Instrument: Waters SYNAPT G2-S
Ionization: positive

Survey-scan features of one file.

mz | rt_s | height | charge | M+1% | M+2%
512.428 | 24 | 1.8e3 | - | - | -
401.340 | 24 | 1.7e3 | - | - | -
247.242 | 24 | 1.6e3 | - | - | -
784.488 | 24 | 1.6e3 | - | - | -
485.359 | 24 | 1.5e3 | - | - | -
435.198 | 24 | 1.5e3 | - | - | -
333.174 | 24 | 1.4e3 | - | - | -
105.070 | 24 | 1.4e3 | - | - | -
366.373 | 24 | 1.4e3 | - | - | -
635.471 | 24 | 1.3e3 | - | - | -
423.360 | 24 | 1.3e3 | - | - | -
584.485 | 24 | 1.2e3 | - | - | -
135.116 | 24 | 1.2e3 | - | - | -
723.431 | 24 | 1.2e3 | - | - | -
685.434 | 25 | 9.9e3 | 1 | 53 | 19
397.382 | 25 | 7.3e3 | 1 | 32 | -
713.515 | 25 | 7.0e3 | - | - | -
757.542 | 25 | 6.2e3 | 1 | 75 | -
299.294 | 25 | 5.3e3 | - | - | -
801.567 | 25 | 5.2e3 | - | - | -
581.437 | 25 | 5.1e3 | 1 | 38 | -
569.313 | 25 | 4.4e3 | - | - | -
311.293 | 25 | 3.8e3 | - | - | -
685.467 | 25 | 2.9e3 | 1 | 64 | -
369.350 | 25 | 2.9e3 | - | - | -
393.351 | 25 | 1.9e3 | - | - | -
716.534 | 25 | 1.7e3 | - | - | -
537.411 | 25 | 1.6e3 | - | - | -
308.295 | 25 | 1.6e3 | - | - | -
663.452 | 26 | 3.1e4 | 1 | 46 | 21
701.407 | 26 | 1.5e4 | 1 | 50 | 19
607.389 | 26 | 7.5e3 | - | - | -
551.328 | 26 | 2.8e3 | 1 | 48 | -
687.485 | 26 | 1.9e3 | - | - | -
495.264 | 26 | 1.9e3 | - | - | -
371.716 | 26 | 1.7e3 | - | - | -
537.533 | 26 | 1.3e3 | - | - | -
615.499 | 27 | 2.1e3 | - | - | -
637.482 | 28 | 2.1e3 | 1 | 43 | -
406.171 | 28 | 1.6e3 | - | - | -
